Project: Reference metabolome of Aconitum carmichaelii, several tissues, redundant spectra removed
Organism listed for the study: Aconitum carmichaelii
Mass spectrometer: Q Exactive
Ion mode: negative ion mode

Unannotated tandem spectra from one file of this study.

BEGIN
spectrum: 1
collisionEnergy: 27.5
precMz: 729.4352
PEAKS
mz[61.9884] = 999
mz[122.8570] = 187
mz[168.9558] = 173
mz[341.8813] = 198
END

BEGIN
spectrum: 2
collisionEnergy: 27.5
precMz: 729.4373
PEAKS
mz[59.0138] = 862
mz[61.9884] = 903
mz[71.0139] = 555
mz[254.9225] = 490
mz[263.2320] = 527
mz[309.2064] = 804
mz[729.4407] = 999
END

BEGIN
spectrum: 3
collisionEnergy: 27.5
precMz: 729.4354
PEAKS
mz[60.9766] = 595
mz[61.9883] = 999
mz[71.0584] = 552
mz[71.9939] = 576
mz[102.0267] = 580
END

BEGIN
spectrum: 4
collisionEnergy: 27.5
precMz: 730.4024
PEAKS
mz[61.9883] = 999
END

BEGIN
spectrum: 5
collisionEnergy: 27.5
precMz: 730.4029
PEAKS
mz[61.9883] = 999
END

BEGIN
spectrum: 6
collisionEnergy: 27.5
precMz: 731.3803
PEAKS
mz[61.9883] = 287
mz[132.8272] = 115
mz[181.0877] = 758
mz[227.1295] = 161
mz[235.0842] = 127
mz[249.1891] = 140
mz[253.0914] = 119
mz[277.2171] = 999
mz[326.3947] = 116
mz[574.6062] = 127
mz[731.3809] = 252
END

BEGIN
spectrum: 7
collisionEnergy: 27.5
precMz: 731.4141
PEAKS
mz[61.9884] = 999
mz[109.0663] = 47
mz[113.0402] = 46
mz[224.2031] = 42
mz[229.1912] = 41
mz[311.2750] = 52
mz[407.9131] = 45
mz[463.2611] = 54
mz[632.6477] = 51
END

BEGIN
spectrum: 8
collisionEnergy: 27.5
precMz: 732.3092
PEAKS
mz[61.9884] = 999
END

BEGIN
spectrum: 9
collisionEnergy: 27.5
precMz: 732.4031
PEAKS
mz[61.9883] = 999
END

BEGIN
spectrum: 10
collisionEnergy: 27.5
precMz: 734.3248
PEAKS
mz[61.9884] = 999
END

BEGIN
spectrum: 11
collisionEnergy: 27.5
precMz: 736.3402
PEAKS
mz[61.9883] = 999
END

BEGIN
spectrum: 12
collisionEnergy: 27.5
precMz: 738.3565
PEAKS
mz[61.9884] = 999
END

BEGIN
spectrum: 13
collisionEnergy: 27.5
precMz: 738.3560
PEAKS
mz[61.9883] = 999
END

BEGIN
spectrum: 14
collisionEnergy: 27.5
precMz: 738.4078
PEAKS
mz[59.0138] = 39
mz[61.9884] = 35
mz[71.0140] = 28
mz[83.0503] = 37
mz[101.0246] = 23
mz[163.1132] = 29
mz[171.1029] = 30
mz[209.1184] = 999
mz[210.1216] = 34
mz[227.1290] = 111
mz[249.1861] = 404
mz[250.1903] = 25
mz[253.0927] = 71
mz[277.2177] = 29
END

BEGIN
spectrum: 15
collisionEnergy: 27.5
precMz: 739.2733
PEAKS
mz[59.0139] = 26
mz[61.9884] = 30
mz[121.0297] = 999
mz[125.0247] = 31
mz[135.0454] = 59
mz[143.0357] = 23
mz[164.1082] = 106
END

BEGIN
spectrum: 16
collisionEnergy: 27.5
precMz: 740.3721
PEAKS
mz[61.9883] = 999
END

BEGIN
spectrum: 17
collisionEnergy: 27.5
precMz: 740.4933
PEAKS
mz[61.9883] = 999
END

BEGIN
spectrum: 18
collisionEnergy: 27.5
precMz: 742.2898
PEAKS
mz[59.0139] = 999
END

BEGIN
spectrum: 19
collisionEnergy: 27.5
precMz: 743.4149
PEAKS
mz[59.0138] = 73
mz[61.9883] = 999
mz[80.0201] = 58
mz[116.9288] = 66
mz[171.1026] = 73
mz[209.1188] = 104
mz[307.1916] = 216
mz[325.2008] = 248
mz[397.1355] = 85
mz[454.2712] = 64
mz[697.3259] = 73
mz[728.1522] = 64
mz[743.4059] = 241
END

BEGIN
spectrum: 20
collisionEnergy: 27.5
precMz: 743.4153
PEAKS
mz[59.9541] = 234
mz[61.9881] = 845
mz[88.8639] = 262
mz[171.1020] = 266
mz[184.0690] = 236
mz[200.1773] = 256
mz[207.1400] = 264
mz[209.1180] = 814
mz[281.3409] = 266
mz[307.1903] = 999
mz[325.2015] = 334
mz[653.6458] = 265
mz[689.4208] = 509
mz[743.4194] = 416
END

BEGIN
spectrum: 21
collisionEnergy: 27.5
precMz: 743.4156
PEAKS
mz[61.9884] = 999
mz[78.9448] = 159
mz[98.0938] = 185
mz[253.0907] = 198
mz[305.1773] = 304
mz[397.0236] = 183
mz[528.5005] = 199
mz[689.4294] = 258
mz[720.3322] = 179
mz[743.4174] = 377
END

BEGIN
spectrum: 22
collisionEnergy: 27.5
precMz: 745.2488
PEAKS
mz[59.0138] = 999
mz[103.0151] = 720
mz[555.1883] = 37
mz[701.2499] = 24
END

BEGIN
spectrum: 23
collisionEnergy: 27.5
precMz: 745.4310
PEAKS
mz[61.9883] = 999
mz[67.0257] = 220
mz[78.9591] = 244
mz[307.1909] = 497
mz[327.2170] = 256
mz[370.9798] = 241
mz[511.7827] = 225
mz[541.5030] = 239
mz[691.4370] = 276
mz[745.4297] = 303
END

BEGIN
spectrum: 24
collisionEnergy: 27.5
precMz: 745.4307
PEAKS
mz[59.0138] = 433
mz[61.9884] = 999
mz[89.9776] = 165
mz[90.9248] = 153
mz[94.9090] = 156
mz[96.0670] = 167
mz[97.1198] = 177
mz[199.0988] = 195
mz[307.1919] = 300
mz[325.2035] = 258
mz[327.2184] = 408
mz[386.3614] = 167
mz[409.3211] = 170
mz[745.4258] = 802
END

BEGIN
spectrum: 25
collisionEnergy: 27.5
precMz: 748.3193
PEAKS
mz[59.0139] = 999
mz[61.9884] = 59
mz[121.0297] = 84
END

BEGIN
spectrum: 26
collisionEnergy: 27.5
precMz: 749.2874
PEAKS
mz[59.0137] = 25
mz[85.0296] = 63
mz[93.0347] = 39
mz[96.9603] = 29
mz[127.0398] = 22
mz[191.0562] = 999
mz[192.0592] = 22
mz[271.0246] = 31
mz[299.0204] = 54
mz[337.0929] = 263
mz[667.1506] = 39
END

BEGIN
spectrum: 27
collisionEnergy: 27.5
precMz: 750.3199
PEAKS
mz[61.9883] = 999
END

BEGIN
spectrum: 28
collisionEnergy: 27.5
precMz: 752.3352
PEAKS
mz[61.9884] = 999
END

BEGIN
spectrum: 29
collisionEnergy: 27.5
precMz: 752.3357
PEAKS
mz[61.9884] = 999
END

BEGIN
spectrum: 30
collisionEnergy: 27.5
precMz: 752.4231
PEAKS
mz[61.9883] = 999
END

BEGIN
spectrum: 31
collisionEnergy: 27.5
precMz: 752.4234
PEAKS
mz[61.9884] = 999
END

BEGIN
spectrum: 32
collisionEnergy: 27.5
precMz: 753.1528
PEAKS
mz[59.0139] = 24
mz[60.9931] = 187
mz[61.9883] = 51
mz[88.9881] = 999
END

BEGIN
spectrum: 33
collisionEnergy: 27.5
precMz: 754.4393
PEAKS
mz[61.9884] = 999
END

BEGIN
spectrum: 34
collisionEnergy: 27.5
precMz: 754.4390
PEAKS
mz[61.9883] = 999
END

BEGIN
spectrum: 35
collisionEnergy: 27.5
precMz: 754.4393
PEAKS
mz[61.9884] = 999
END

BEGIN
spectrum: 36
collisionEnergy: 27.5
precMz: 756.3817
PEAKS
mz[61.9883] = 999
END

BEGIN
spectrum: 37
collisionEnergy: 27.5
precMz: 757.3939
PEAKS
mz[52.9076] = 100
mz[59.0140] = 118
mz[61.9884] = 999
mz[78.9590] = 142
mz[82.9541] = 161
mz[101.9135] = 102
mz[165.2003] = 114
mz[186.8713] = 102
mz[207.1028] = 537
mz[225.1129] = 262
mz[277.2174] = 436
mz[298.9227] = 120
mz[523.9514] = 97
mz[721.4045] = 164
END

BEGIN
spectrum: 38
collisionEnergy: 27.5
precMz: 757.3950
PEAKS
mz[59.0138] = 999
mz[61.9884] = 296
mz[78.9590] = 41
mz[102.9572] = 36
mz[103.0151] = 699
mz[125.0974] = 36
mz[139.0766] = 34
mz[171.1018] = 36
mz[207.1026] = 70
mz[209.1187] = 177
mz[225.1135] = 42
mz[305.1754] = 168
mz[577.2723] = 30
mz[634.3357] = 69
END

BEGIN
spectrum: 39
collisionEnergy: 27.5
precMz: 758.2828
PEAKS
mz[59.0139] = 999
mz[121.0297] = 192
END

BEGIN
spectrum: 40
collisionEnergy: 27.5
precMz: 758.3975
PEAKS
mz[61.9883] = 999
END

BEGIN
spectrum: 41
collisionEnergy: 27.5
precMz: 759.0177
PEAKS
mz[59.0138] = 672
mz[159.0151] = 241
mz[174.9927] = 282
mz[201.0257] = 118
mz[217.0032] = 999
mz[301.0268] = 102
mz[317.0044] = 187
mz[332.9819] = 42
mz[359.0145] = 61
mz[374.9925] = 133
mz[459.0160] = 45
mz[474.9940] = 67
mz[541.0090] = 32
mz[556.9846] = 149
END

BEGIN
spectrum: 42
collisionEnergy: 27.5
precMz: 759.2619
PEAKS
mz[61.9883] = 999
mz[85.0296] = 24
mz[111.0089] = 43
END

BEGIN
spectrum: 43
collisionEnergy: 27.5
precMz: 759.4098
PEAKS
mz[59.0139] = 51
mz[61.9884] = 203
mz[79.1153] = 42
mz[80.8911] = 34
mz[133.0412] = 41
mz[209.1185] = 735
mz[227.1293] = 125
mz[235.0820] = 108
mz[253.0936] = 133
mz[273.9425] = 39
mz[277.2174] = 999
mz[278.2206] = 62
mz[759.4133] = 212
END

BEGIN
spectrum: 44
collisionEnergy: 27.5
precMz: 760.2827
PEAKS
mz[169.0661] = 68
mz[197.0609] = 999
mz[198.0646] = 27
mz[255.1267] = 964
mz[256.1302] = 46
mz[270.1501] = 504
mz[271.1528] = 24
mz[314.1399] = 921
mz[315.1426] = 55
END

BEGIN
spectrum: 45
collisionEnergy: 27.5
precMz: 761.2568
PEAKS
mz[59.0138] = 24
mz[61.9883] = 999
END

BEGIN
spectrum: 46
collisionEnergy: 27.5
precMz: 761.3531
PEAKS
mz[53.8957] = 106
mz[61.9884] = 999
mz[107.0325] = 98
mz[141.0190] = 99
mz[196.8317] = 102
mz[207.1034] = 272
mz[209.1176] = 252
mz[253.0923] = 144
mz[281.1772] = 171
mz[330.8368] = 118
mz[604.9096] = 110
mz[707.3621] = 326
mz[725.3748] = 339
mz[751.8519] = 120
END

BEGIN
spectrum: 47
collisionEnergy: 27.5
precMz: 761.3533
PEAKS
mz[61.9883] = 999
mz[64.9749] = 59
mz[118.8346] = 61
mz[135.0809] = 76
mz[171.1026] = 73
mz[179.0716] = 115
mz[291.1992] = 141
mz[307.1921] = 121
mz[309.2061] = 334
mz[371.3429] = 64
mz[545.2994] = 157
mz[707.3514] = 124
mz[725.3754] = 135
END

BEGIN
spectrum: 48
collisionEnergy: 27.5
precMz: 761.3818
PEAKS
mz[61.9882] = 999
mz[70.9404] = 209
mz[141.0829] = 206
mz[159.8236] = 234
mz[165.8794] = 243
mz[543.5615] = 274
mz[641.0618] = 244
mz[726.8248] = 291
END

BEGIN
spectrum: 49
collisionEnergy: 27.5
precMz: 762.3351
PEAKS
mz[59.0138] = 999
mz[121.0297] = 64
END

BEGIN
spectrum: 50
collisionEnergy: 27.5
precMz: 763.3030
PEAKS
mz[59.0139] = 61
mz[89.0245] = 23
mz[96.9603] = 20
mz[121.0298] = 45
mz[135.0454] = 999
mz[136.0489] = 21
mz[163.0403] = 32
mz[225.0404] = 36
mz[537.2560] = 75
END

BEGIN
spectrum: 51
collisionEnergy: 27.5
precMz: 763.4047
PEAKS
mz[59.0137] = 237
mz[61.9883] = 596
mz[85.0193] = 158
mz[209.1187] = 999
mz[227.1277] = 220
mz[233.2640] = 185
mz[245.2041] = 159
mz[249.1856] = 479
mz[319.2936] = 155
mz[501.0085] = 172
mz[593.5406] = 184
END

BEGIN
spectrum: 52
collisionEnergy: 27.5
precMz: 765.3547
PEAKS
mz[60.9931] = 171
mz[61.9883] = 21
mz[87.0087] = 36
mz[88.9881] = 999
mz[89.0245] = 276
END

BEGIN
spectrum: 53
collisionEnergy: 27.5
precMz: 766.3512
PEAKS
mz[61.9884] = 999
END

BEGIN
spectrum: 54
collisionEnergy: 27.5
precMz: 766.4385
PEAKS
mz[59.0138] = 62
mz[71.0139] = 27
mz[83.0504] = 30
mz[89.0242] = 29
mz[101.0249] = 25
mz[163.1125] = 22
mz[177.2193] = 23
mz[209.1184] = 696
mz[223.0983] = 26
mz[227.1289] = 88
mz[235.0823] = 69
mz[253.0931] = 77
mz[277.2174] = 999
mz[278.2194] = 35
END

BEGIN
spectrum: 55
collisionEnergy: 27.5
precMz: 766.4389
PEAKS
mz[59.0137] = 36
mz[61.9883] = 38
mz[83.0505] = 43
mz[89.0244] = 22
mz[101.0247] = 23
mz[163.1126] = 26
mz[209.1185] = 999
mz[227.1285] = 99
mz[253.0925] = 69
mz[277.2174] = 504
mz[445.2110] = 21
END

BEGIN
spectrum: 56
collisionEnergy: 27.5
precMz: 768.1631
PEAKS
mz[59.0139] = 30
mz[61.9883] = 999
mz[255.0300] = 60
mz[283.0250] = 123
mz[285.0403] = 46
mz[500.0972] = 27
mz[501.1033] = 27
mz[705.1675] = 80
END

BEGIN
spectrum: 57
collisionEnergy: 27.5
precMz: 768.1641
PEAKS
mz[61.9884] = 999
mz[255.0298] = 26
mz[283.0250] = 72
mz[705.1681] = 39
END

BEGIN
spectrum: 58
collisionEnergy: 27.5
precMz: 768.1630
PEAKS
mz[61.9883] = 999
mz[255.0299] = 28
mz[283.0249] = 52
mz[705.1677] = 44
END

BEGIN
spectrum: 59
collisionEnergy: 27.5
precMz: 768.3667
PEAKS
mz[61.9883] = 999
END

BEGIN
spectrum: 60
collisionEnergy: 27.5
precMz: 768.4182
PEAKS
mz[61.9883] = 999
END

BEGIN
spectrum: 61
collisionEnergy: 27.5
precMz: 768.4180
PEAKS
mz[61.9884] = 999
END

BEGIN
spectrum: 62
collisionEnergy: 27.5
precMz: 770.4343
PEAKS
mz[61.9883] = 999
END

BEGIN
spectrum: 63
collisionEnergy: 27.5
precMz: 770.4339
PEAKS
mz[61.9883] = 999
mz[92.9281] = 21
END

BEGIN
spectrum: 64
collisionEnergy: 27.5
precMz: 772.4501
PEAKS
mz[61.9883] = 999
END

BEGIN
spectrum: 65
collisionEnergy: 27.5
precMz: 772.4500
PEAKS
mz[61.9884] = 999
END

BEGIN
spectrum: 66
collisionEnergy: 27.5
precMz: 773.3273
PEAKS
mz[61.9883] = 120
mz[78.9591] = 41
mz[79.9574] = 30
mz[96.9602] = 999
mz[453.0942] = 34
mz[713.3064] = 37
END

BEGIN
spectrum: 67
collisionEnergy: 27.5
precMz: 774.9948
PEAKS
mz[59.0138] = 650
mz[159.0151] = 211
mz[174.9925] = 352
mz[201.0255] = 61
mz[217.0030] = 999
mz[301.0265] = 45
mz[317.0041] = 242
mz[332.9815] = 163
mz[374.9923] = 199
mz[474.9937] = 124
mz[490.9705] = 50
mz[556.9842] = 137
mz[572.9611] = 102
mz[632.9814] = 71
END

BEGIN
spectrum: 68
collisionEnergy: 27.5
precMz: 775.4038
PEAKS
mz[61.9883] = 569
mz[78.9591] = 120
mz[79.8963] = 102
mz[80.9171] = 155
mz[85.0045] = 495
mz[199.0977] = 165
mz[207.1032] = 285
mz[225.1137] = 348
mz[253.0942] = 227
mz[277.2169] = 999
mz[659.2607] = 106
mz[695.3984] = 155
mz[721.4195] = 240
mz[775.3968] = 156
END

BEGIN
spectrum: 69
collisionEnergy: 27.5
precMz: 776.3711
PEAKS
mz[61.9883] = 999
END

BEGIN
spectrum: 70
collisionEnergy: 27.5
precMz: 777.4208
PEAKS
mz[61.9882] = 452
mz[69.9319] = 204
mz[69.9355] = 195
mz[82.9542] = 647
mz[201.1133] = 370
mz[209.1184] = 874
mz[223.1332] = 150
mz[227.1289] = 133
mz[235.0817] = 157
mz[253.0933] = 189
mz[277.2183] = 999
mz[293.2133] = 137
mz[572.1232] = 117
mz[777.4252] = 139
END

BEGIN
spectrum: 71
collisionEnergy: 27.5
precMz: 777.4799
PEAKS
mz[59.0138] = 53
mz[71.0137] = 36
mz[89.0243] = 42
mz[101.0246] = 34
mz[181.1235] = 24
mz[247.2068] = 27
mz[249.1859] = 568
mz[253.0923] = 87
mz[277.2169] = 55
mz[291.1966] = 324
mz[309.2072] = 999
mz[527.2852] = 40
mz[545.2971] = 218
mz[777.4789] = 38
END

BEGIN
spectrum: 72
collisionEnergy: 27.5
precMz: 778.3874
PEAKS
mz[61.9883] = 999
END

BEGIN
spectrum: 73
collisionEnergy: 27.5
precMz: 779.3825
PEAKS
mz[59.0139] = 999
mz[103.0151] = 625
END

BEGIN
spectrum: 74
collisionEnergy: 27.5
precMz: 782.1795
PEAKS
mz[61.9884] = 999
mz[255.0302] = 43
mz[283.0251] = 99
mz[285.0406] = 27
mz[719.1839] = 58
END

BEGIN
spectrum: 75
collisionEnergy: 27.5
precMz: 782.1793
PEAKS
mz[59.0139] = 30
mz[61.9883] = 999
mz[255.0299] = 50
mz[283.0249] = 98
mz[285.0405] = 20
mz[719.1847] = 55
END

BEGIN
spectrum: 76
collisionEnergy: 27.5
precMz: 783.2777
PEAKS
mz[61.9884] = 999
mz[69.0743] = 58
END

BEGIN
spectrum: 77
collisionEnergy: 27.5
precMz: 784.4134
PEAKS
mz[61.9883] = 999
END

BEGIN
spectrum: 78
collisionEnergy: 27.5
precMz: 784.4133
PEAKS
mz[61.9883] = 999
END

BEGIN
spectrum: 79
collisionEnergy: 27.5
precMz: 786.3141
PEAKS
mz[59.0138] = 999
mz[82.9542] = 24
mz[121.0297] = 249
END

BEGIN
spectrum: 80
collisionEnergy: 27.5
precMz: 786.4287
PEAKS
mz[61.9883] = 999
END

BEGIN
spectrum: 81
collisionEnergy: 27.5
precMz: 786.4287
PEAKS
mz[61.9883] = 999
END

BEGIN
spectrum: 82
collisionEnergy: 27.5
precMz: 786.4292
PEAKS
mz[61.9884] = 999
END

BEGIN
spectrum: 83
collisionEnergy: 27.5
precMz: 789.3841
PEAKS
mz[61.9884] = 999
mz[158.8027] = 124
mz[207.1026] = 275
mz[209.1184] = 539
mz[225.1137] = 258
mz[227.1290] = 132
mz[291.1973] = 173
mz[307.1921] = 310
mz[309.2079] = 207
mz[574.4276] = 133
mz[717.3842] = 183
mz[735.3942] = 420
mz[753.4039] = 360
mz[789.3907] = 342
END

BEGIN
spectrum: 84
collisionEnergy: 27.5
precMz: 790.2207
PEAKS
mz[61.9883] = 76
mz[183.0456] = 51
mz[211.0409] = 37
mz[227.0349] = 69
mz[255.0300] = 559
mz[283.0250] = 999
mz[284.0314] = 112
mz[285.0410] = 263
mz[429.0828] = 38
mz[489.1042] = 428
mz[531.1152] = 29
mz[585.1492] = 293
mz[586.1556] = 94
mz[790.2203] = 237
END

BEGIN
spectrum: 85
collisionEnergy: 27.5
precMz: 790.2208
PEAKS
mz[61.9883] = 159
mz[183.0453] = 62
mz[211.0408] = 44
mz[227.0352] = 66
mz[255.0300] = 579
mz[256.0346] = 29
mz[283.0249] = 999
mz[284.0314] = 101
mz[285.0406] = 549
mz[286.0437] = 30
mz[489.1036] = 175
mz[585.1505] = 108
mz[586.1566] = 179
mz[790.2205] = 354
END

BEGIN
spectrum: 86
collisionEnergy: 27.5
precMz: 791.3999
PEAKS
mz[59.0139] = 53
mz[61.9883] = 202
mz[185.1183] = 181
mz[209.1184] = 999
mz[210.1223] = 49
mz[227.1291] = 242
mz[253.0927] = 161
mz[291.1980] = 110
mz[309.2075] = 578
mz[445.2091] = 73
mz[545.2973] = 54
mz[737.4089] = 89
mz[755.3892] = 264
mz[791.3979] = 180
END

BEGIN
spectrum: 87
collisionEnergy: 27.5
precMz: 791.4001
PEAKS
mz[59.0136] = 44
mz[61.9884] = 284
mz[70.8997] = 40
mz[209.1184] = 740
mz[227.1283] = 248
mz[235.0809] = 39
mz[253.0921] = 95
mz[291.1966] = 237
mz[309.2077] = 999
mz[527.2877] = 92
mz[545.2979] = 327
mz[737.4060] = 115
mz[755.4210] = 110
mz[791.3965] = 186
END

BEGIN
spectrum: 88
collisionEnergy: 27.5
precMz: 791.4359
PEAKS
mz[59.0137] = 317
mz[61.9883] = 624
mz[70.9680] = 157
mz[103.0151] = 250
mz[116.9284] = 385
mz[209.1185] = 805
mz[249.1856] = 323
mz[277.2186] = 999
mz[380.6559] = 163
mz[612.8457] = 178
mz[725.8876] = 222
END

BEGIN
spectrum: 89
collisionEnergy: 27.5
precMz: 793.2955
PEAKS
mz[73.0296] = 21
mz[75.0087] = 35
mz[99.9259] = 111
mz[116.9287] = 999
mz[116.9726] = 71
mz[117.0195] = 57
mz[117.9288] = 30
END

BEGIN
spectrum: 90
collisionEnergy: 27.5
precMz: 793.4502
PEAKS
mz[59.0138] = 999
mz[61.9883] = 35
mz[82.9544] = 28
mz[85.0043] = 62
mz[103.0151] = 599
mz[171.1028] = 30
mz[199.0974] = 20
mz[253.0932] = 23
mz[277.2176] = 129
mz[309.2073] = 22
END

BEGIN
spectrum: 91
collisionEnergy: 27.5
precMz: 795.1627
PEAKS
mz[59.0137] = 30
mz[60.9931] = 201
mz[61.9884] = 46
mz[88.9882] = 999
END
